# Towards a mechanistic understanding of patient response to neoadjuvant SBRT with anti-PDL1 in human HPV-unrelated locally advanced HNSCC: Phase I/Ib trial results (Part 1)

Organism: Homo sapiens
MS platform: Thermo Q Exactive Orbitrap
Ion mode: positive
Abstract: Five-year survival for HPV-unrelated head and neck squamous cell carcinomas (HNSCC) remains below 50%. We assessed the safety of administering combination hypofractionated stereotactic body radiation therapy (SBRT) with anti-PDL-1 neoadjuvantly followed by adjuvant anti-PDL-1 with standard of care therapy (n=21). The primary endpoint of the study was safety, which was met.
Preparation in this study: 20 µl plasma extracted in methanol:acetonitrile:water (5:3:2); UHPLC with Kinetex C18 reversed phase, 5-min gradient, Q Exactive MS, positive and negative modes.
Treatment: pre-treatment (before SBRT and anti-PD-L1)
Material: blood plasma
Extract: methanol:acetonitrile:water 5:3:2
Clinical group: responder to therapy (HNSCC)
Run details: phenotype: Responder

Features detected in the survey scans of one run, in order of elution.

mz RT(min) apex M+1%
123.055 2.50 1.7e5 -
83.041 2.50 3.1e4 -
239.133 2.50 2.2e4 -
104.071 2.50 2.0e4 -
112.040 2.50 1.3e4 -
122.084 2.50 1.2e4 -
170.081 2.50 1.1e4 -
73.049 2.50 1.1e4 -
186.131 2.50 1.0e4 -
97.053 2.50 1.0e4 -
152.045 2.50 9.5e3 -
227.104 2.50 9.3e3 -
162.077 2.50 9.1e3 -
85.053 2.50 8.9e3 -
127.074 2.50 8.8e3 -
106.040 2.50 8.5e3 -
147.056 2.50 7.3e3 -
121.051 2.50 7.2e3 -
169.145 2.51 8.8e3 -
194.092 2.51 1.3e4 -
147.079 2.51 1.1e4 -
101.048 2.51 1.0e4 -
281.051 2.51 1.0e4 -
114.079 2.51 8.2e3 -
108.045 2.52 1.4e4 -
172.169 2.52 7.2e3 -
669.174 2.53 1.1e4 -
429.088 2.53 9.0e3 -
324.326 2.54 1.2e5 19
654.331 2.54 3.6e4 -
637.304 2.54 2.6e4 -
83.082 2.54 2.0e4 -
70.030 2.54 7.5e3 -
228.232 2.54 2.0e4 -
154.050 2.55 7.5e3 -
610.183 2.56 1.9e4 -
593.333 2.56 1.5e4 -
591.317 2.56 1.2e4 -
702.561 2.56 1.0e4 -
391.284 2.57 9.1e3 -
83.081 2.58 2.9e4 -
166.086 2.58 1.2e4 -
87.045 2.58 9.4e3 -
85.061 2.58 9.3e3 -
85.053 2.58 8.7e3 -
140.127 2.58 8.7e3 -
269.211 2.58 8.5e3 -
194.140 2.58 8.3e3 -
675.675 2.59 6.0e4 44
118.069 2.59 3.6e4 -
92.035 2.59 2.7e4 -
424.362 2.59 2.1e4 -
380.336 2.59 1.8e4 -
321.315 2.59 1.7e4 -
169.108 2.59 1.7e4 -
360.323 2.59 1.6e4 -
136.076 2.59 1.5e4 -
785.651 2.59 1.5e4 -
73.077 2.59 1.4e4 -
468.389 2.59 1.4e4 -
103.087 2.59 1.4e4 -
158.964 2.59 1.3e4 -
100.113 2.59 1.3e4 -
169.072 2.59 1.2e4 -
179.129 2.59 1.2e4 -
124.076 2.59 1.2e4 -
209.103 2.59 1.1e4 -
168.113 2.59 1.1e4 -
811.666 2.59 1.1e4 -
556.441 2.59 1.0e4 -
538.149 2.59 9.5e3 -
614.776 2.59 9.4e3 -
145.097 2.59 9.3e3 -
151.087 2.59 8.6e3 -
125.035 2.59 8.2e3 -
752.556 2.59 8.1e3 -
82.946 2.60 4.6e4 -
138.906 2.60 1.1e4 -
132.003 2.60 1.0e4 -
115.070 2.60 9.3e3 -
80.949 2.60 1.3e5 -
96.922 2.60 1.7e4 -
126.030 2.60 1.2e4 -
104.107 2.62 2.6e5 -
121.975 2.62 2.0e4 -
132.987 2.62 1.0e4 -
428.373 2.63 4.9e4 41
595.155 2.63 9.9e3 -
281.165 2.63 9.2e3 -
280.263 2.64 2.1e5 17
482.404 2.64 5.0e4 -
828.550 2.64 3.3e4 -
773.587 2.64 3.2e4 -
526.431 2.64 3.1e4 -
766.572 2.64 2.2e4 49
263.237 2.64 2.0e4 -
771.569 2.64 1.7e4 -
454.388 2.64 1.4e4 -
763.592 2.64 9.0e3 -
740.520 2.64 9.0e3 -
83.486 2.64 2.0e4 -
789.615 2.64 1.6e4 -
106.050 2.64 1.5e4 -
99.045 2.64 1.4e4 -
79.042 2.64 1.3e4 -
132.066 2.64 1.1e4 -
86.037 2.64 9.7e3 -
111.044 2.64 9.5e3 -
127.074 2.64 9.4e3 -
81.018 2.64 8.8e3 -
128.045 2.65 1.7e4 -
73.049 2.65 1.2e4 -
230.103 2.65 1.1e4 -
204.124 2.65 1.0e4 -
160.080 2.65 9.8e3 -
543.324 2.65 9.5e3 -
86.072 2.65 8.5e3 -
130.097 2.65 8.1e3 -
154.134 2.65 7.2e3 -
85.068 2.66 2.3e4 -
106.040 2.66 8.7e3 -
395.355 2.68 2.0e4 -
161.078 2.68 1.1e4 -
116.053 2.68 8.0e3 -
219.107 2.69 1.3e4 -
192.100 2.69 1.2e4 -
356.070 2.69 9.7e3 -
269.211 2.69 9.5e3 -
207.033 2.69 9.3e3 -
164.093 2.69 9.0e3 -
162.077 2.69 1.3e4 -
487.360 2.69 1.2e4 -
180.113 2.69 9.4e3 -
169.145 2.69 8.5e3 -
83.487 2.70 1.8e4 -
297.242 2.70 1.1e4 -
166.086 2.70 1.1e4 -
203.092 2.70 1.0e4 -
168.113 2.71 1.1e4 -
140.127 2.71 9.8e3 -
224.067 2.71 9.7e3 -
216.124 2.71 9.2e3 -
164.070 2.71 8.3e3 -
124.076 2.71 8.0e3 -
135.055 2.71 7.4e3 -
394.352 2.71 9.6e4 -
350.326 2.71 7.4e4 18
438.378 2.71 7.2e4 25
355.281 2.71 4.0e4 -
399.307 2.71 4.0e4 -
443.334 2.71 3.1e4 -
333.299 2.71 2.9e4 -
570.457 2.71 2.5e4 -
377.325 2.71 2.4e4 -
812.614 2.71 1.6e4 -
236.998 2.71 1.6e4 -
742.534 2.71 1.4e4 -
527.434 2.71 1.4e4 -
614.483 2.71 1.3e4 -
630.192 2.71 1.1e4 -
706.537 2.71 9.5e3 -
785.651 2.72 1.3e4 -
555.176 2.73 3.5e4 -
797.585 2.73 1.3e4 -
831.568 2.73 8.9e3 -
142.123 2.73 8.2e3 -
213.983 2.73 7.7e3 -
122.925 2.73 1.6e4 -
130.097 2.73 8.0e3 -
766.535 2.73 7.2e3 -
740.520 2.74 8.3e3 -
554.175 2.75 6.9e4 -
749.587 2.75 3.7e4 -
281.247 2.75 3.7e4 -
263.237 2.75 2.2e4 -
556.173 2.75 2.0e4 -
497.342 2.75 1.4e4 -
299.079 2.75 1.4e4 -
595.156 2.75 1.1e4 -
267.268 2.75 1.1e4 -
213.142 2.75 8.6e3 -
538.149 2.75 8.4e3 -
269.107 2.75 6.9e3 -
257.114 2.75 1.1e4 -
465.128 2.75 1.0e4 -
114.043 2.75 7.9e3 -
767.576 2.76 8.9e3 -
228.232 2.76 8.1e3 -
156.102 2.76 7.4e3 -
161.078 2.77 1.1e4 -
127.106 2.77 9.7e3 -
704.577 2.78 1.0e4 -
122.097 2.79 1.7e4 -
520.339 2.80 1.2e5 -
269.226 2.80 2.7e4 -
544.338 2.80 2.3e4 -
813.681 2.80 1.8e4 -
840.523 2.80 1.6e4 -
543.325 2.80 1.4e4 -
789.616 2.80 1.3e4 -
356.070 2.80 9.1e3 -
805.554 2.80 1.5e4 -
675.542 2.80 1.5e4 -
119.082 2.80 1.2e4 -
763.593 2.80 1.1e4 -
110.035 2.80 9.8e3 -
248.058 2.80 9.5e3 -
798.538 2.80 9.2e3 -
776.606 2.80 8.6e3 -
111.044 2.81 8.6e3 -
115.076 2.81 8.5e3 -
224.067 2.82 1.2e4 -
132.066 2.82 1.2e4 -
149.090 2.82 8.6e3 -
115.070 2.82 8.4e3 -
143.045 2.82 8.2e3 -
241.119 2.82 8.2e3 -
222.098 2.82 8.0e3 -
179.056 2.82 7.6e3 -
69.071 2.82 1.2e4 -
113.060 2.83 4.6e4 -
127.074 2.83 1.1e4 -
203.092 2.83 1.0e4 -
100.027 2.83 9.9e3 -
170.096 2.83 9.3e3 -
145.097 2.83 9.1e3 -
196.119 2.83 9.0e3 -
478.292 2.84 1.7e4 -
522.355 2.84 5.3e4 -
542.321 2.84 4.4e4 -
240.232 2.84 1.5e4 -
785.585 2.84 1.5e4 -
480.308 2.84 1.3e4 -
767.576 2.84 1.0e4 -
178.097 2.84 1.0e4 -
497.342 2.84 9.3e3 -
108.081 2.85 2.2e4 -
829.553 2.85 1.8e4 -
112.896 2.85 1.6e4 -
85.053 2.85 1.2e4 -
136.112 2.85 1.1e4 -
241.074 2.85 1.0e4 -
129.102 2.85 9.7e3 -
155.118 2.87 9.3e3 -
268.263 2.88 2.1e4 -
611.167 2.88 1.7e4 -
222.098 2.88 9.7e3 -
233.138 2.88 1.1e4 -
180.065 2.88 8.5e3 -
103.087 2.89 1.6e4 -
595.155 2.89 1.2e4 -
230.103 2.89 1.1e4 -
132.065 2.89 1.0e4 -
123.069 2.89 9.7e3 -
94.041 2.89 9.7e3 -
82.639 2.90 3.1e4 -
83.487 2.90 3.0e4 -
281.051 2.90 1.5e4 -
612.166 2.90 1.1e4 -
219.107 2.90 1.1e4 -
168.065 2.90 1.1e4 -
134.045 2.90 9.1e3 -
111.044 2.90 8.6e3 -
245.114 2.90 7.2e3 -
521.419 2.90 1.9e4 -
215.104 2.90 1.1e4 -
133.076 2.90 9.5e3 -
113.060 2.91 3.9e4 -
136.076 2.92 1.0e4 -
265.252 2.92 4.7e4 -
563.550 2.92 4.0e4 -
100.027 2.92 1.1e4 -
166.086 2.93 1.2e4 -
127.062 2.93 1.1e4 -
137.065 2.93 9.7e3 -
99.069 2.93 8.6e3 -
157.097 2.93 7.5e3 -
121.051 2.94 1.2e4 -
465.128 2.94 1.1e4 -
151.087 2.94 9.1e3 -
239.133 2.94 1.6e4 -
82.042 2.94 1.6e4 -
151.069 2.94 1.0e4 -
469.388 2.95 3.6e4 -
563.427 2.95 2.6e4 -
366.336 2.95 2.1e4 -
795.569 2.95 1.2e4 -
543.324 2.95 1.0e4 -
521.343 2.96 3.5e4 -
391.284 2.96 1.2e4 -
203.092 2.96 1.1e4 -
781.555 2.96 3.7e4 -
223.988 2.96 2.1e4 -
614.776 2.96 2.0e4 -
757.555 2.96 1.8e4 -
147.079 2.96 1.7e4 -
236.998 2.96 1.5e4 -
124.059 2.96 1.4e4 -
523.358 2.96 1.3e4 -
613.164 2.96 1.1e4 -
160.087 2.96 1.1e4 -
119.082 2.97 1.5e4 -
134.045 2.97 1.2e4 -
113.091 2.97 1.1e4 -
121.975 2.98 1.6e4 -
241.119 2.98 1.2e4 -
229.119 2.98 1.2e4 -
179.056 2.98 1.6e4 -
230.103 2.98 1.4e4 -
107.048 2.98 1.2e4 -
130.098 2.98 1.1e4 -
87.045 2.98 1.0e4 -
109.076 2.99 1.3e5 -
112.063 2.99 1.1e5 -
83.040 2.99 3.6e4 -
159.113 2.99 1.7e4 -
69.071 2.99 1.7e4 -
161.078 2.99 1.6e4 -
142.089 2.99 1.6e4 -
123.043 2.99 1.5e4 -
234.098 2.99 1.4e4 -
164.093 2.99 1.2e4 -
70.041 2.99 9.9e3 -
269.211 2.99 1.5e4 -
281.051 2.99 1.4e4 -
123.069 2.99 1.0e4 -
226.180 3.00 3.8e4 -
209.153 3.00 1.9e4 -
100.113 3.00 1.4e4 -
281.164 3.00 1.2e4 -
166.086 3.00 1.1e4 -
226.216 3.01 1.0e4 -
152.071 3.02 1.6e4 -
142.050 3.02 1.4e4 -
148.074 3.02 1.2e4 -
374.098 3.02 1.2e4 -
127.062 3.02 8.9e3 -
537.166 3.03 3.1e4 -
563.427 3.03 3.0e4 -
595.135 3.03 1.4e4 -
170.096 3.03 1.2e4 -
356.070 3.03 1.2e4 -
155.056 3.03 1.0e4 -
369.351 3.03 4.6e4 28
82.042 3.03 3.1e4 -
721.556 3.03 1.2e4 -
111.044 3.03 1.2e4 -
83.081 3.05 3.9e4 -
264.090 3.05 2.6e4 -
99.044 3.05 1.7e4 -
158.081 3.05 1.6e4 -
132.066 3.05 1.2e4 -
114.079 3.05 1.1e4 -
170.081 3.05 1.1e4 -
241.074 3.05 1.0e4 -
140.127 3.05 9.7e3 -
536.165 3.05 7.3e4 -
240.232 3.05 1.2e4 -
113.091 3.05 1.1e4 -
228.196 3.06 4.8e4 -
732.552 3.06 4.6e4 38
828.549 3.06 3.9e4 -
804.549 3.06 3.6e4 -
636.758 3.06 2.8e4 -
244.190 3.06 2.4e4 -
431.351 3.06 2.0e4 -
555.176 3.06 1.9e4 -
830.563 3.06 1.9e4 -
754.534 3.06 1.8e4 -
795.569 3.06 1.8e4 -
122.925 3.06 1.6e4 -
614.776 3.06 1.4e4 -
166.134 3.06 1.4e4 -
797.584 3.06 1.2e4 -
168.065 3.06 1.1e4 -
213.142 3.06 1.0e4 -
99.069 3.07 1.1e4 -
145.985 3.07 1.9e4 -
161.078 3.07 1.8e4 -
135.075 3.07 1.4e4 -
167.081 3.07 1.2e4 -
199.180 3.08 1.3e4 -
157.097 3.08 1.1e4 -
140.036 3.08 9.1e3 -
129.102 3.09 2.5e4 -
86.072 3.09 2.1e4 -
109.051 3.09 1.2e4 -
104.107 3.09 2.8e5 5
669.174 3.09 1.6e4 -
156.065 3.09 1.6e4 -
297.242 3.09 1.6e4 -
805.553 3.09 1.5e4 -
465.127 3.09 1.5e4 -
181.026 3.09 1.4e4 -
281.165 3.09 1.4e4 -
234.098 3.09 1.3e4 -
90.092 3.09 1.2e4 -
127.062 3.09 1.1e4 -
85.053 3.10 1.6e4 -
94.041 3.10 1.4e4 -
